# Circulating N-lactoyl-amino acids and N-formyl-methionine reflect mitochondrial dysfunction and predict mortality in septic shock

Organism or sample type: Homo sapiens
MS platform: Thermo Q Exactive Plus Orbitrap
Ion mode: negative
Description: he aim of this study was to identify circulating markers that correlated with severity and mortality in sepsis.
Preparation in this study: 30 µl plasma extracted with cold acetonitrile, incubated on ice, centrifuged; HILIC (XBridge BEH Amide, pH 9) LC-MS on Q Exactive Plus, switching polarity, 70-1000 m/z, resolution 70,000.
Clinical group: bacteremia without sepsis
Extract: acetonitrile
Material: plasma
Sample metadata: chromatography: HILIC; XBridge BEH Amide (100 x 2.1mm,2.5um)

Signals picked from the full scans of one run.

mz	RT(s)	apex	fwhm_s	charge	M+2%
219.087	256	1.4e5	8	-	-
185.043	256	1.0e5	6	-	-
251.129	256	8.1e4	7	-	-
280.096	256	7.8e4	8	-	-
119.045	256	6.5e4	11	-	-
135.068	257	1.0e6	6	-	-
535.219	257	4.3e5	7	1	-
304.123	257	3.8e5	7	1	-
233.078	257	3.7e5	7	-	-
295.140	257	3.3e5	6	-	-
91.051	257	3.1e5	7	-	-
269.140	257	3.1e5	6	-	-
231.068	257	2.5e5	6	-	-
143.046	257	2.3e5	7	-	-
253.050	257	2.2e5	6	-	-
302.055	257	2.0e5	5	-	-
182.049	257	1.9e5	6	-	-
296.074	257	1.0e5	7	-	-
253.072	257	9.5e4	6	-	-
353.126	257	7.5e4	19	-	-
317.040	257	6.9e4	5	-	-
199.805	258	8.2e5	5	-	-
217.053	258	6.3e5	10	-	-
220.063	258	3.8e5	10	-	-
201.054	258	3.1e5	13	-	-
263.095	258	2.6e5	11	-	-
216.056	258	1.6e5	8	-	-
103.015	258	1.5e5	5	-	-
266.105	258	1.4e5	11	-	-
333.077	258	1.3e5	5	-	-
495.224	258	1.2e5	10	-	-
203.051	258	1.2e5	11	-	-
183.041	258	1.2e5	8	-	-
253.109	258	1.2e5	6	-	-
159.030	258	1.0e5	7	-	-
592.349	258	9.7e4	6	-	-
329.088	258	6.8e4	8	-	-
217.977	258	6.2e4	6	-	-
396.953	258	6.1e4	6	-	-
487.132	259	8.7e5	5	1	-
301.021	259	7.8e5	7	1	35
327.024	259	3.5e5	7	-	-
306.058	259	2.6e5	7	-	-
279.039	259	2.4e5	7	-	-
244.060	259	2.2e5	6	-	-
350.089	259	2.0e5	5	-	-
539.251	259	1.7e5	13	-	-
253.120	259	1.7e5	5	-	-
325.066	259	1.4e5	6	-	-
435.090	259	1.2e5	6	-	-
110.025	259	1.2e5	11	-	-
294.113	259	1.1e5	6	-	-
358.980	259	1.0e5	6	-	-
329.021	259	1.0e5	7	-	-
275.072	259	7.6e4	6	-	-
155.046	259	7.3e4	8	-	-
281.036	259	6.4e4	6	-	-
360.977	259	6.4e4	6	-	-
316.995	259	6.2e4	6	-	-
527.214	261	5.9e5	8	1	10
200.104	261	5.7e5	10	-	-
251.114	261	4.4e5	6	-	-
372.076	261	3.2e5	6	-	-
427.085	261	2.9e5	7	-	-
265.045	261	1.9e5	7	-	-
384.080	261	1.5e5	6	-	-
175.019	261	1.1e5	8	-	-
312.109	262	1.3e6	6	1	-
437.214	262	5.1e5	5	-	-
140.010	262	3.7e5	8	-	-
242.049	262	3.3e5	6	-	-
139.026	262	2.3e5	7	-	-
462.173	262	2.1e5	5	-	-
315.073	262	1.8e5	6	-	-
97.005	262	1.4e5	8	-	-
302.065	262	1.2e5	5	-	-
96.021	262	1.2e5	10	-	-
465.163	262	9.6e4	7	-	-
318.029	262	7.5e4	6	-	-
203.093	262	7.4e4	13	-	-
184.073	262	6.3e4	5	-	-
157.062	262	6.2e4	10	-	-
165.077	263	7.5e5	10	-	-
613.360	263	7.1e5	7	1	9
197.808	263	6.3e5	5	-	-
195.811	263	4.7e5	5	-	-
165.005	263	3.4e5	10	-	-
207.088	263	3.4e5	6	-	-
240.975	263	2.2e5	11	-	-
281.099	263	2.1e5	7	-	-
124.002	263	2.1e5	59	-	-
322.077	263	2.1e5	6	-	-
276.062	263	2.1e5	6	-	-
217.083	263	1.8e5	5	-	-
510.230	263	1.6e5	7	2	-
227.129	263	1.5e5	12	-	-
285.146	263	1.5e5	7	-	-
184.013	263	1.4e5	7	-	-
435.199	263	1.3e5	5	-	-
343.104	263	1.3e5	11	-	-
420.097	263	1.2e5	6	-	-
122.025	263	1.1e5	19	-	-
244.083	263	7.8e4	6	-	-
102.064	263	6.6e4	48	-	-
418.217	264	1.0e6	12	-	-
144.030	264	9.7e5	6	-	-
244.094	264	5.9e5	8	-	-
415.198	264	4.0e5	8	1	-
376.200	264	3.9e5	7	2	-
127.040	264	3.9e5	6	-	-
154.062	264	2.8e5	7	-	-
439.195	264	2.4e5	13	1	-
300.040	264	2.1e5	6	-	-
429.177	264	1.2e5	11	-	-
185.057	264	1.2e5	5	-	-
226.072	264	1.1e5	6	-	-
119.039	264	1.1e5	10	-	-
541.266	264	1.0e5	10	-	-
242.972	264	7.3e4	8	-	-
276.091	265	7.9e5	6	1	-
252.065	265	5.3e5	6	-	-
301.057	265	2.5e5	8	-	-
381.014	265	2.0e5	5	-	-
289.070	265	1.7e5	6	-	-
254.062	265	1.7e5	6	-	-
502.116	265	1.3e5	6	-	-
335.045	265	6.5e4	5	-	-
250.076	267	6.3e5	7	1	-
174.077	267	5.8e5	6	-	-
235.023	267	5.0e5	6	-	-
229.049	267	3.1e5	7	-	-
262.076	267	2.7e5	5	1	-
212.091	267	2.6e5	7	-	-
197.049	267	2.5e5	6	-	-
156.067	267	2.4e5	7	-	-
309.087	267	1.8e5	6	-	-
328.123	267	1.6e5	6	-	-
131.084	267	1.5e5	7	-	-
231.046	267	1.2e5	6	-	-
257.070	267	1.2e5	5	-	-
195.064	267	1.2e5	5	-	-
229.119	267	1.1e5	5	-	-
99.046	267	1.1e5	8	-	-
155.108	267	1.1e5	6	-	-
325.077	267	9.3e4	5	-	-
553.247	267	8.5e4	5	-	-
463.256	267	8.4e4	14	-	-
391.198	267	8.2e4	13	-	-
194.906	267	8.0e4	18	-	-
208.935	267	7.9e4	10	-	-
170.081	267	6.8e4	13	-	-
357.083	267	6.6e4	10	-	-
414.171	267	6.4e4	5	-	-
387.094	267	6.1e4	5	-	-
172.062	268	4.1e5	5	-	-
483.151	268	4.1e5	14	-	-
219.078	268	3.9e5	8	-	-
259.130	268	3.0e5	5	-	-
257.140	268	2.9e5	6	-	-
213.088	268	1.5e5	6	-	-
181.014	268	1.4e5	6	-	-
212.024	268	1.4e5	5	-	-
300.084	268	1.3e5	5	-	-
174.041	268	1.3e5	12	-	-
249.113	268	1.1e5	7	-	-
261.056	268	1.1e5	7	-	-
220.029	268	9.3e4	7	-	-
118.918	268	8.5e4	19	-	-
406.045	268	6.3e4	6	-	-
98.025	269	7.0e5	15	-	-
490.129	269	6.7e5	8	1	-
359.099	269	3.4e5	8	1	-
336.061	269	1.9e5	6	-	-
205.072	269	9.5e4	8	-	-
201.113	269	9.4e4	5	-	-
237.077	269	8.1e4	7	-	-
357.103	269	8.0e4	5	-	-
558.117	269	7.2e4	7	-	-
338.058	269	6.3e4	6	-	-
672.306	269	6.1e4	11	-	-
187.073	270	9.6e5	6	-	-
74.025	270	7.0e5	10	-	-
249.079	270	6.1e5	6	-	-
231.099	270	6.0e5	8	-	-
309.100	270	4.5e5	7	-	-
252.089	270	3.5e5	6	-	-
280.084	270	3.2e5	5	-	-
218.020	270	3.1e5	6	-	-
116.973	270	2.7e5	19	-	-
190.052	270	2.5e5	7	-	-
255.035	270	2.1e5	8	-	-
152.996	270	1.7e5	5	-	-
381.152	270	1.6e5	6	-	-
248.083	270	1.5e5	6	-	-
308.104	270	1.2e5	7	-	-
461.240	270	1.1e5	12	-	-
251.093	270	9.2e4	5	-	-
118.970	270	8.8e4	14	-	-
319.120	270	8.8e4	5	-	-
304.044	270	7.7e4	6	-	-
254.039	270	6.6e4	5	-	-
215.129	270	6.5e4	8	-	-
339.110	271	9.7e5	7	1	-
211.083	271	6.8e5	7	-	-
282.006	271	6.5e5	8	1	-
310.120	271	6.4e5	5	-	-
137.036	271	6.4e5	6	-	-
293.105	271	6.4e5	5	-	-
102.056	271	6.0e5	6	-	-
536.135	271	4.0e5	11	1	-
100.077	271	3.2e5	6	-	-
283.079	271	2.9e5	7	-	-
338.115	271	2.5e5	7	-	-
126.056	271	2.4e5	6	-	-
143.035	271	2.0e5	7	-	-
93.046	271	1.9e5	6	-	-
292.109	271	1.8e5	5	-	-
233.057	271	1.7e5	6	-	-
380.137	271	1.6e5	6	-	-
157.051	271	1.6e5	11	-	-
320.116	271	1.5e5	5	-	-
180.043	271	1.5e5	6	-	-
194.067	271	1.4e5	7	-	-
325.131	271	1.3e5	5	-	-
339.964	271	1.2e5	7	-	-
250.987	271	1.1e5	7	-	-
215.002	271	1.0e5	5	-	-
323.115	271	1.0e5	11	-	-
270.135	271	9.0e4	12	-	-
177.058	271	7.5e4	7	-	-
297.979	271	7.4e4	6	-	-
130.051	273	1.2e6	7	-	-
165.077	273	4.3e5	7	-	-
176.057	273	3.3e5	6	-	-
243.099	273	2.8e5	6	-	-
215.104	273	2.1e5	6	-	-
206.002	273	1.7e5	6	-	-
220.083	273	1.5e5	10	-	-
294.102	273	1.3e5	5	-	-
303.669	273	1.0e5	5	-	-
171.041	274	1.2e6	8	1	-
365.120	274	8.4e5	5	-	-
77.021	274	7.9e5	6	-	-
162.023	274	7.6e5	6	-	-
150.040	274	6.6e5	8	-	-
278.071	274	6.2e5	6	-	-
278.093	274	5.3e5	6	-	-
136.077	274	5.1e5	6	-	-
158.014	274	5.1e5	5	-	-
202.041	274	4.9e5	5	-	-
194.046	274	3.7e5	11	-	-
303.089	274	3.6e5	6	-	-
179.021	274	3.6e5	5	-	-
100.041	274	3.4e5	8	-	-
201.989	274	3.2e5	5	-	-
230.047	274	2.2e5	7	-	-
263.058	274	1.8e5	5	-	-
261.109	274	1.7e5	5	-	-
398.140	274	1.5e5	8	-	-
389.182	274	1.4e5	8	-	-
225.113	274	1.4e5	12	-	-
176.994	274	1.2e5	17	-	-
176.036	274	1.2e5	7	-	-
188.036	274	1.1e5	7	-	-
229.000	274	1.1e5	6	-	-
382.154	274	1.0e5	6	-	-
213.113	274	1.0e5	11	-	-
318.101	274	9.2e4	11	-	-
154.015	274	9.0e4	5	-	-
157.012	274	7.8e4	5	-	-
82.030	275	1.3e6	7	1	-
367.136	275	8.1e5	5	-	-
222.098	275	6.3e5	7	-	-
327.066	275	5.1e5	5	-	-
247.063	275	5.1e5	5	-	-
289.068	275	4.2e5	5	-	-
102.020	275	3.8e5	9	-	-
321.100	275	3.3e5	9	-	-
334.024	275	3.3e5	4	-	-
173.026	275	2.9e5	6	-	-
217.053	275	2.8e5	6	-	-
272.059	275	2.4e5	5	-	-
228.032	275	1.8e5	5	-	-
129.013	275	1.3e5	8	-	-
320.104	275	1.1e5	8	-	-
203.986	275	1.1e5	5	-	-
172.030	275	6.9e4	6	-	-
292.068	276	9.2e5	6	1	-
370.136	276	9.0e5	5	-	-
337.024	276	6.0e5	4	-	-
378.121	276	5.9e5	5	-	-
317.049	276	4.9e5	5	-	-
204.989	276	3.8e5	5	-	-
230.036	276	3.7e5	5	-	-
368.120	276	3.6e5	6	-	-
314.050	276	3.4e5	5	-	-
302.661	276	3.4e5	6	2	-
329.074	276	1.5e5	5	-	-
484.154	276	1.1e5	8	-	-
229.033	276	1.1e5	5	-	-
357.094	276	1.1e5	8	-	-
376.106	276	8.8e4	5	-	-
302.057	277	1.2e6	6	-	-
274.062	277	5.3e5	6	-	-
300.053	277	4.3e5	5	-	-
245.048	277	3.5e5	7	-	-
305.069	277	2.5e5	8	-	-
248.058	277	2.1e5	7	-	-
289.074	277	1.7e5	5	-	-
169.012	277	1.1e5	6	-	-
299.057	277	1.0e5	6	-	-
244.051	277	8.9e4	7	-	-
307.030	277	7.6e4	6	-	-
197.082	278	1.6e5	6	-	-
319.084	278	1.5e5	6	-	-
365.135	278	1.1e5	7	-	-
359.056	278	1.0e5	6	-	-
304.072	278	8.3e4	6	-	-
74.962	278	6.6e4	29	-	-
153.092	278	6.3e4	5	-	-
326.125	280	1.1e6	7	1	-
311.144	280	7.7e5	6	1	-
151.007	280	6.3e5	16	-	-
267.117	280	5.0e5	7	1	-
332.145	280	3.4e5	12	-	-
99.007	280	3.1e5	9	-	-
338.155	280	2.4e5	7	-	-
499.223	280	2.0e5	5	-	-
152.049	280	1.8e5	6	-	-
418.121	280	1.6e5	7	-	-
440.103	280	1.6e5	7	-	-
128.971	280	1.5e5	7	-	-
146.971	280	1.4e5	7	-	-
173.082	280	1.3e5	18	-	-
294.129	280	9.4e4	6	-	-
206.082	280	9.0e4	12	-	-
464.147	280	7.5e4	5	-	-
210.077	280	7.4e4	6	-	-
159.078	280	7.1e4	5	-	-
525.239	280	7.0e4	5	-	-
100.986	280	6.7e4	6	-	-
282.135	280	6.3e4	12	-	-
154.046	280	6.1e4	8	-	-
334.083	281	1.1e6	11	-	-
128.072	281	8.2e5	6	1	-
201.113	281	2.9e5	7	-	-
336.657	281	2.7e5	6	2	-
581.757	281	1.9e5	6	2	-
178.064	281	1.0e5	8	-	-
181.010	281	8.3e4	19	-	-
420.118	281	7.4e4	6	-	-
243.135	281	6.9e4	13	-	-
674.322	281	6.1e4	5	-	-
209.057	282	1.2e6	7	1	-
175.061	282	4.5e5	15	1	-
204.014	282	1.9e5	6	-	-
245.034	282	1.8e5	6	-	-
199.098	282	1.7e5	8	-	-
333.064	282	1.1e5	6	-	-
341.099	282	6.7e4	8	-	-
365.090	283	6.7e5	6	-	-
364.094	283	1.6e5	18	-	-
140.072	283	8.7e4	8	-	-
264.035	283	8.6e4	12	-	-
565.183	283	7.6e4	5	-	-
250.007	284	3.7e5	7	-	-
297.146	284	2.8e5	6	-	-
332.080	284	2.6e5	11	-	-
330.040	284	2.5e5	9	-	-
293.051	284	2.1e5	9	-	-
142.087	284	2.0e5	7	-	-
189.077	284	2.0e5	7	-	-
118.051	284	1.8e5	14	-	-
354.105	284	1.5e5	8	-	-
283.078	284	1.4e5	7	-	-
211.073	284	1.0e5	8	-	-
256.060	285	1.3e6	6	1	28
171.041	285	1.1e6	6	-	-
387.053	285	7.7e5	7	1	-
238.025	285	6.6e5	7	1	29
226.058	285	6.2e5	7	-	-
397.116	285	6.0e5	9	1	-
239.991	285	5.4e5	7	-	-
157.025	285	4.4e5	7	-	-
211.001	285	3.0e5	6	-	-
113.036	285	2.6e5	7	-	-
222.135	285	2.6e5	12	-	-
214.102	285	2.3e5	6	-	-
287.041	285	2.0e5	6	-	-
468.171	285	2.0e5	5	-	-
241.988	285	2.0e5	8	-	-
481.158	285	1.8e5	6	-	-
346.992	285	1.6e5	5	-	-
323.161	285	1.5e5	6	-	-
319.143	285	1.5e5	6	-	-
145.014	285	1.5e5	26	-	-
443.047	285	1.3e5	5	-	-
272.063	285	1.1e5	7	-	-
107.050	285	1.0e5	6	-	-
145.051	285	9.6e4	16	-	-
